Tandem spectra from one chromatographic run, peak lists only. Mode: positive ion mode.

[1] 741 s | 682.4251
191.1072:31,229.1288:5,229.1871:2,297.1868:3,315.1963:100,316.1974:23,317.2006:2,317.2282:4,333.2087:31,334.2147:8,350.2352:12,351.2251:3,353.1725:6,501.6138:3

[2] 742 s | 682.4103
191.1068:34,192.1081:9,229.1207:6,297.1878:4,315.1940:100,316.2019:25,317.2140:3,333.2040:34,334.2001:12,350.2370:15,351.2330:4,353.1748:6

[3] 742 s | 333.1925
99.0803:6,173.0953:4,191.1064:29,192.1098:5,201.0893:4,213.1244:6,215.1037:4,217.1245:6,227.1063:4,229.1234:100,230.1262:15,231.1354:7,243.1369:10,297.1837:5

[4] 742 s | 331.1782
107.0883:6,177.0919:5,187.0776:6,191.1073:25,201.0945:6,217.1227:5,229.1233:100,230.1212:9,231.1043:12,241.1203:8,243.1366:7,297.1824:5,297.2106:6,315.1905:6

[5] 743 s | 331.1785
79.0552:10,95.0846:12,107.0841:16,191.1078:22,211.1130:17,217.1214:9,225.1222:9,229.1230:100,230.1246:10,231.1006:32,239.1045:10,243.1373:17,245.1208:8,257.1108:9

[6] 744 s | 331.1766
67.0532:15,79.0542:17,107.0895:27,173.0920:13,187.0795:14,191.1090:20,201.0914:12,207.1007:12,211.1078:12,229.1235:100,231.1026:40,243.1336:13,257.1205:12,259.1364:13

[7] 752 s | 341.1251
231.0633:11,245.0444:73,246.0500:15,257.0837:6,259.0581:100,260.0616:12,265.0939:5,295.1375:5,323.1269:9

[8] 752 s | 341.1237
231.0618:11,243.0896:5,244.0724:8,245.0462:64,246.0435:17,247.0731:6,259.0612:100,260.0656:16,295.1319:15,308.0912:5,323.1342:6

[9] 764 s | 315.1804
175.1099:7,187.0772:8,189.1242:9,191.1100:8,217.1677:6,227.1115:9,229.1239:100,230.1308:16,241.1184:7,273.1106:8,273.1468:6,297.1787:14,298.1880:7,313.1808:7

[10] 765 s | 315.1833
83.0815:4,175.0761:8,187.0767:6,191.1090:6,198.0653:4,203.1411:6,216.1232:4,217.1199:8,227.1061:8,229.1242:100,230.1246:13,256.1644:4,297.1912:17,298.1663:5

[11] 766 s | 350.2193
99.0779:5,107.0832:5,161.0881:6,191.1119:21,211.1083:6,217.1209:11,220.1217:7,229.1238:100,230.1256:20,271.1743:6,285.2291:5,297.1617:7,315.1996:66,316.1963:14

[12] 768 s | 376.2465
206.1059:19,275.2150:19,292.2003:46,293.1907:56,294.1865:26,302.1901:100,303.1880:21,372.0443:18

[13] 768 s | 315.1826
99.0786:5,175.0803:6,183.1298:4,187.0750:14,189.0902:5,199.0750:6,214.0980:8,217.1207:8,227.1069:13,228.1156:8,229.1248:100,230.1270:13,241.1252:10,297.1844:9

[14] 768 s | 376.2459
94.0448:13,147.0789:12,209.1337:38,210.1238:13,218.1329:14,243.0836:13,275.1713:13,292.2026:100,293.1919:76,294.1932:15,302.1839:75,303.2024:29,358.2495:25,374.2541:15

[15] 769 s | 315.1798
109.1039:5,143.1254:4,187.0724:8,189.0943:6,191.1328:4,211.1136:5,213.0939:5,214.1076:4,215.1068:4,227.1062:8,229.1233:100,230.1212:20,241.1191:11,243.1046:4

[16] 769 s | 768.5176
376.2610:100,377.2603:32,378.2717:4,393.2874:88,394.2870:21,395.2954:5

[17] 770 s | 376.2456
125.0703:8,191.1214:6,208.1400:9,209.1311:42,210.1323:9,218.1272:16,275.1739:15,292.2025:92,293.1908:77,294.1920:12,302.1860:100,303.1875:31,358.2461:19,359.2985:6

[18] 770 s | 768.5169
376.2580:100,377.2667:20,378.2505:4,393.2848:74,394.2834:15,395.2776:3,395.3273:2

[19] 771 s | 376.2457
125.0726:7,209.1283:46,210.1340:5,218.1299:10,275.1672:15,292.2010:68,293.1906:68,294.1908:13,302.1865:100,303.1910:22,358.2548:10,359.2475:5

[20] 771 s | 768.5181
376.2602:100,377.2612:23,378.2612:4,393.2862:67,394.2828:24,396.2754:3,643.8137:2

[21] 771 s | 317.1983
83.0962:5,175.0739:7,188.0824:5,213.1286:6,215.1122:6,217.1279:9,225.1239:8,229.1234:100,230.1252:21,231.1565:7,243.1339:16,299.2010:11,300.2112:6,309.2581:5

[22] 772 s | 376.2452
125.0684:7,126.0539:5,209.1293:45,210.1372:8,218.1256:12,219.1119:5,275.1785:14,292.1993:83,293.1884:74,294.1890:12,295.1892:5,302.1859:100,303.1884:23,358.2471:22

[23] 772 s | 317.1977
83.0850:4,175.0750:5,187.0770:5,191.1081:5,211.1036:4,213.1239:4,215.1089:5,217.1206:9,218.1142:4,229.1236:100,230.1261:17,243.1383:14,299.1998:32,300.1996:7

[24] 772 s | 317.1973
175.0810:3,197.1023:3,201.0912:6,213.1291:3,215.1019:6,216.1125:5,225.1247:3,229.1230:100,230.1237:18,231.1326:4,243.1349:13,281.1856:3,299.2025:20,300.2062:5

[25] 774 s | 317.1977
175.0753:3,187.0742:3,211.1121:3,213.1246:3,215.1072:6,216.1127:3,217.1241:4,225.1275:3,229.1232:100,230.1263:14,243.1406:10,244.1438:3,299.2010:19,300.2070:5

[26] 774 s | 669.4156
229.1195:11,282.2033:3,299.1978:10,300.1995:4,317.2112:100,318.2159:23,319.2130:5,334.2271:3

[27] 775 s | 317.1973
83.0853:2,175.0753:3,201.0927:3,211.1102:4,215.1070:4,216.1167:3,217.1224:4,225.1270:3,229.1229:100,230.1271:16,231.1347:2,243.1393:12,299.2012:18,300.2072:5

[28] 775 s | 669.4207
229.1203:12,230.1266:3,299.2022:7,317.2115:100,318.2167:19,319.2344:3

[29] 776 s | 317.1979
175.0755:3,201.0909:4,211.1103:4,213.1260:4,215.1060:6,216.1129:5,217.1249:5,225.1285:3,229.1237:100,230.1258:14,231.1340:3,243.1389:15,299.2018:22,300.2061:5

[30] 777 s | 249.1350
79.0531:9,83.0488:28,84.0541:3,91.0511:3,93.0690:6,95.0128:100,96.0183:6,106.0690:2,119.0829:8,121.1019:7,129.0703:3,147.0828:20,151.0704:5

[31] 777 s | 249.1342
79.0526:4,81.0330:3,81.0706:3,83.0491:33,84.0536:3,91.0547:4,95.0126:100,96.0135:5,119.0843:6,121.0996:9,129.0699:4,147.0810:22,148.0884:3,151.0763:2

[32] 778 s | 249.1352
79.0554:3,81.0350:5,81.0682:4,83.0496:34,91.0569:3,93.0702:6,95.0133:100,96.0157:8,97.0660:3,119.0839:5,121.0996:10,129.0701:7,147.0814:33,151.0766:4

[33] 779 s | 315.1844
83.0855:3,175.0731:4,187.0692:6,197.0951:5,213.1254:5,215.1064:7,216.1175:3,217.1198:5,225.1288:3,229.1221:100,230.1252:7,243.1382:17,245.1535:3,299.1987:24

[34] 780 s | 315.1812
69.0717:4,175.0723:4,197.0963:4,201.0916:4,211.1116:5,215.1098:6,216.1170:4,225.1293:6,229.1229:100,230.1245:6,242.1343:4,243.1369:31,299.2010:18,300.2045:4

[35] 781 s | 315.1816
203.1084:7,211.1128:10,215.1062:11,225.1291:8,229.1228:100,230.1275:12,241.1311:7,242.1276:15,243.1387:51,244.1429:12,245.1529:13,271.1635:14,297.1868:9,299.2006:15

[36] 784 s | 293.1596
67.0563:8,81.0713:6,93.0740:5,95.0839:4,105.0669:11,107.0866:9,109.1014:100,110.1050:13,111.1138:5,119.0889:5,201.1655:6,211.1453:4,229.1570:15,230.1642:4

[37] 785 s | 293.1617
67.0526:8,81.0692:9,93.0720:4,105.0719:5,109.1015:100,110.1044:11,119.0838:4,131.0843:4,133.0995:3,147.1146:4,159.1154:4,201.1601:8,229.1573:13,230.1605:7

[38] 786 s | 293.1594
67.0549:21,69.0698:5,81.0698:5,95.0850:6,107.0878:10,109.1022:100,110.1090:15,119.0843:5,121.1021:5,145.0988:7,161.0947:5,201.1655:7,213.1427:5,229.1570:15

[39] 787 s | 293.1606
67.0545:13,81.0827:4,107.0887:7,109.1016:100,110.1064:11,119.0872:6,201.1641:5,211.1487:8,215.1904:4,229.1614:19,230.1662:5,235.1108:4,257.1508:10

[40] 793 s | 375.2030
67.0529:17,83.0490:51,95.0499:100,95.0828:12,113.0946:9,135.0834:11,175.1519:11,191.1436:23,201.1285:41,202.1432:9,293.1880:8,297.1841:12,315.1933:47,316.2026:9

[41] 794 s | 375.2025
67.0574:12,83.0495:65,95.0490:100,113.0949:10,119.0846:9,175.1476:13,191.1443:16,201.1290:43,202.1295:10,233.1495:9,255.1718:10,297.1874:12,315.1919:25,316.1965:18

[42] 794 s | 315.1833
133.1037:10,135.0796:9,143.0866:9,157.0998:8,171.0855:11,173.1285:10,175.1090:10,215.1129:9,217.1172:10,227.1050:10,229.1240:100,230.1266:13,231.1266:12,241.1183:9

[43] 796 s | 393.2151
95.0485:64,119.0854:21,133.1032:31,173.1303:27,175.1514:48,191.1447:73,201.1285:62,209.1539:17,219.1391:75,220.1418:19,297.1766:53,315.1959:20,376.2566:100,377.2661:27

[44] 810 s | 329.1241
69.0690:6,81.0701:8,95.0854:6,121.0651:5,243.0756:6,243.1384:4,245.0472:100,246.0491:13,251.1012:6,253.1125:5,255.0688:19,256.0572:4,273.0770:20,311.1260:5

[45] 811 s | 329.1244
69.0695:5,81.0715:3,227.0758:4,243.0640:6,245.0448:100,245.1335:5,246.0524:10,255.0644:28,255.1360:4,256.0665:5,273.0743:15,274.0837:4,293.1174:4,311.1377:3

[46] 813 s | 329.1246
69.0692:4,83.0155:2,83.0563:2,217.0527:3,231.0681:2,231.0914:3,243.0726:7,245.0444:100,246.0486:19,255.0682:19,256.0728:7,273.0762:22,273.1401:4,311.1333:4

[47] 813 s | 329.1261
69.0704:4,217.0475:3,231.0607:4,243.0638:5,243.0981:3,245.0440:100,245.1424:3,246.0480:11,255.0679:15,256.0719:6,273.0755:23,274.0800:8,311.1314:5,313.1744:4

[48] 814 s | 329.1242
69.0711:4,81.0667:3,217.0488:2,227.0741:3,231.0673:5,244.0631:2,245.0452:100,246.0494:11,255.0630:18,256.0700:5,273.0786:19,274.0801:5,311.1358:4,312.1312:2

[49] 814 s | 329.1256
69.0742:4,197.1392:3,231.0656:4,243.0633:5,245.0439:100,246.0495:22,246.0967:5,255.0683:20,256.0610:4,259.0992:3,273.0734:24,274.0834:3,280.1292:3,311.1291:4

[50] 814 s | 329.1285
81.0706:4,93.0696:4,95.0864:5,161.0708:5,199.0799:4,207.1443:4,245.0443:100,246.0498:13,247.0424:3,255.0660:20,259.0922:5,273.0772:21,274.0795:4,311.1311:4

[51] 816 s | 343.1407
95.0863:22,227.0715:20,231.0638:40,241.0900:12,243.0638:35,244.0710:52,245.0822:100,246.0845:19,257.0826:27,265.1167:11,269.0838:12,279.1369:13,307.1356:21,325.1454:32

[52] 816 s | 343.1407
95.0874:24,229.0839:8,231.0669:27,241.0827:14,243.0706:23,244.0748:29,245.0802:100,246.0844:15,255.0991:9,257.0798:35,269.0916:9,279.1394:14,307.1324:15,325.1418:32

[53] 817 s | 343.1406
83.0124:9,95.0857:26,227.0690:11,231.0644:30,241.0873:10,243.0655:30,244.0742:33,245.0810:100,246.0833:15,257.0820:30,279.1426:9,307.1304:19,325.1442:23,326.1504:8

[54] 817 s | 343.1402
83.0134:10,95.0871:20,227.0702:10,231.0666:35,232.0697:8,241.0907:11,243.0637:26,244.0731:32,245.0811:100,246.0863:12,257.0804:33,279.1385:11,307.1342:13,325.1454:22

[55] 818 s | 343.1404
83.0126:12,95.0858:24,227.0708:9,231.0657:32,241.0860:12,243.0664:30,244.0734:37,245.0810:100,246.0842:13,255.0999:7,257.0801:27,279.1385:14,307.1316:17,325.1433:26

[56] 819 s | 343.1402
83.0130:10,95.0856:24,217.0868:6,227.0712:9,231.0652:33,241.0862:11,243.0656:28,244.0739:39,245.0808:100,246.0851:16,257.0822:32,279.1381:14,307.1348:16,325.1434:25

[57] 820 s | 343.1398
83.0130:10,95.0858:26,227.0708:10,231.0660:35,241.0877:11,243.0660:29,244.0736:39,245.0808:100,246.0845:13,257.0810:31,269.0796:7,279.1389:14,307.1334:13,325.1440:24

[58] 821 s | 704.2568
343.1962:9,365.1385:100,490.1836:7,506.1797:7,506.6917:7,507.2755:9,515.2114:13,515.6884:6,524.1934:32,524.6989:17,525.2195:11,533.2083:76,533.7029:63,534.2179:21

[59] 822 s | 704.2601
343.1500:8,365.1389:100,365.2836:6,506.1910:9,515.1910:7,515.7108:6,524.1927:42,524.7003:17,525.1982:12,533.1977:95,533.7014:46,534.1943:16,534.6984:10,585.1959:7

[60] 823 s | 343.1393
83.0129:12,95.0859:27,227.0695:11,231.0660:30,241.0877:11,243.0662:27,244.0734:38,245.0809:100,246.0849:13,257.0816:35,269.0816:8,279.1384:16,307.1329:16,325.1432:25

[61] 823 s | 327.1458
83.0126:15,95.0853:100,187.0754:19,211.0746:27,215.0672:72,216.0707:15,225.0929:20,229.0473:54,229.0794:56,249.1337:20,263.1431:25,267.1027:18,291.1410:22,309.1477:20

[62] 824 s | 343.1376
83.0133:11,95.0858:23,227.0720:10,231.0659:33,241.0869:10,243.0657:29,244.0732:38,245.0810:100,246.0846:14,257.0813:32,269.0789:8,279.1399:17,307.1330:13,325.1443:23

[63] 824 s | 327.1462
67.0519:21,95.0862:100,211.0786:22,215.0712:70,227.0702:20,228.0850:16,229.0511:45,229.0840:63,240.0790:17,248.1252:15,249.1250:16,263.1420:28,291.1342:25,309.1478:29

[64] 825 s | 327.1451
83.0139:15,95.0861:69,96.0894:12,211.0780:20,215.0700:100,225.0922:12,228.0864:12,229.0479:47,229.0885:56,249.1212:19,263.1451:18,267.1006:11,291.1405:16,309.1451:27

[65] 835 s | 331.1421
67.0543:16,107.0856:14,109.1010:100,163.0799:9,187.0728:11,191.0668:8,205.0894:20,219.0665:48,229.0862:10,229.1379:11,233.0807:72,245.1156:15,271.0915:13,313.1437:84

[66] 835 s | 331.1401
67.0523:10,95.0858:11,109.1009:99,191.0663:14,205.0845:22,219.0660:44,220.0702:12,231.1121:12,232.0664:9,233.0809:100,234.0865:13,245.1180:17,313.1443:93,314.1490:20

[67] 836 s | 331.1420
67.0542:22,95.0848:17,107.0904:11,109.1018:100,191.0706:12,201.0884:11,205.0844:23,219.0663:59,233.0814:81,234.0823:12,243.0704:11,245.0805:16,245.1184:11,313.1420:72

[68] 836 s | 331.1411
67.0566:8,95.0876:9,109.1022:74,159.0840:10,187.0731:11,191.0654:9,205.0849:17,219.0656:57,233.0805:75,234.0755:15,245.1115:10,295.1288:9,313.1447:100,314.1478:20

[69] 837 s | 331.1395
81.0682:11,109.1014:100,191.0725:10,205.0874:14,219.0652:43,220.0706:10,231.0994:11,233.0830:74,234.0829:16,243.0698:11,243.0974:9,245.1170:13,313.1458:93,314.1490:20

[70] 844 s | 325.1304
69.0697:29,83.0133:36,95.0862:25,227.0689:28,228.0782:46,231.0713:28,243.1013:28,245.0804:69,254.0987:31,255.1009:100,256.0754:95,257.0780:45,271.0962:70,297.1501:25

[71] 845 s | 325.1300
71.0487:20,83.0118:23,227.0714:21,228.0783:56,231.0678:37,244.0715:32,245.0787:46,254.0922:24,255.1012:100,256.0750:93,257.0798:28,271.0967:35,279.1416:24,297.1494:22

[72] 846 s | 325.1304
71.0484:17,95.0862:21,227.0718:17,228.0793:45,231.0636:27,241.0871:20,245.0812:18,254.0951:22,255.0998:80,256.0756:100,257.0812:25,269.0807:17,279.1382:28,297.1505:25

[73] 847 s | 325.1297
71.0491:15,95.0852:18,227.0987:13,228.0792:40,231.0662:20,241.0886:14,254.0947:23,255.1011:71,256.0740:100,257.0785:22,269.0802:19,269.1525:13,279.1383:15,297.1487:28

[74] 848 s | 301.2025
69.0697:12,159.0811:21,171.0785:12,173.0955:10,177.0892:38,185.0940:10,189.0901:11,191.1061:29,199.1098:14,201.1231:15,213.1299:100,214.1263:13,227.1444:16,299.2126:8

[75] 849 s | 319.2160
69.0697:12,159.0791:17,171.0727:7,175.0759:9,177.0925:100,178.0976:11,189.0990:13,191.1075:15,199.1109:5,203.1067:6,217.1238:9,231.1353:6,232.1304:4,245.1479:6

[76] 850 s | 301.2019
69.0691:5,159.0814:8,171.0798:12,172.0883:4,173.0943:6,177.0929:11,185.0945:10,191.1090:6,199.1139:10,201.1299:6,213.1278:100,214.1319:19,215.1348:4,227.1442:13

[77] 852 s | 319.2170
69.0704:15,95.0832:7,131.0870:8,151.0735:14,152.0784:10,159.0752:31,177.0919:100,178.0971:10,189.0908:11,191.1046:16,205.1141:9,213.1326:10,217.1269:14,231.1572:16

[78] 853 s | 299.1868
95.0838:5,159.0800:9,171.0792:6,173.1001:7,177.0952:6,185.0968:11,199.1113:8,201.1233:12,213.1297:100,214.1281:8,227.1436:11,243.1492:6,271.2148:8,283.2089:7

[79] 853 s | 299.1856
69.0715:10,109.0999:7,159.0806:13,171.0801:9,177.0930:8,185.0973:11,199.1077:5,201.1276:15,213.1268:100,215.1070:6,227.1437:15,243.1393:8,257.1595:5,271.2074:19

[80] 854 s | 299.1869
107.0867:14,109.1007:14,159.0798:13,171.0806:16,177.0908:16,185.0960:17,201.1310:13,213.1282:100,214.1259:15,215.1080:20,227.1409:14,229.1278:14,243.1385:17,271.2084:35

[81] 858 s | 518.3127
104.1078:58,105.1083:6,124.9983:6,184.0736:100,185.0809:7,258.1097:7,335.2553:7,500.3166:8,500.3951:5

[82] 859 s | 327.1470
69.0694:20,83.0126:37,95.0858:20,227.0729:47,231.0688:100,241.0866:31,245.0830:37,255.0995:29,256.0729:40,257.0804:43,267.1371:23,271.0943:31,309.1441:22,325.1422:34

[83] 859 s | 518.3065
86.0946:7,104.1061:74,105.1085:3,184.0737:100,185.0792:9,258.1186:6,335.2550:6,335.3074:4,500.3237:4,501.3781:4

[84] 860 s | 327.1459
69.0705:23,83.0128:49,95.0851:18,227.0703:25,231.0655:100,232.0725:14,241.0864:16,245.0810:38,253.0869:13,256.0732:18,257.0834:27,271.0954:32,281.1552:19,309.1490:22

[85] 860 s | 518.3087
86.0943:4,104.1072:74,105.1129:3,184.0733:100,184.1704:2,185.0765:3,258.1327:3,335.2854:3,500.2993:3

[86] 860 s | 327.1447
69.0698:23,83.0125:36,95.0865:11,227.0700:26,231.0653:100,232.0700:16,241.0865:20,245.0813:34,253.0871:14,257.0807:27,267.1390:18,271.0960:27,281.1536:14,309.1492:19

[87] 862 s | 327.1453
69.0699:17,83.0121:34,95.0862:10,227.0716:22,231.0655:100,232.0690:12,241.0860:18,243.0675:10,245.0813:29,253.0848:14,257.0824:20,267.1377:12,271.0966:26,309.1484:15

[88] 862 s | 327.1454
69.0701:18,83.0128:32,95.0857:9,227.0716:23,231.0656:100,232.0696:12,241.0858:17,243.0681:8,245.0812:28,253.0858:13,257.0819:20,267.1376:14,271.0964:22,309.1489:17

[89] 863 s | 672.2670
349.1409:100,350.1303:5,509.2086:92,509.7163:38,509.7904:15,510.2055:9,510.7436:8

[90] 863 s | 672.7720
181.1445:4,349.1416:100,350.1408:7,367.1605:4,489.4278:12,509.2075:57,509.7112:39,509.8427:5,510.2201:22,510.7167:7,511.2212:4,511.2808:4

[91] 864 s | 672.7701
349.1427:100,349.2811:3,350.1442:11,350.1860:5,509.2082:43,509.4336:3,509.7127:36,509.8946:3,510.2195:18,511.2066:5,511.7221:3

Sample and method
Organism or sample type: Myoporum insulare
MS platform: micrOTOF-Q II
Sample: material: leaf extract; phylogenetic clade: ag; setting: widespread
Dataset: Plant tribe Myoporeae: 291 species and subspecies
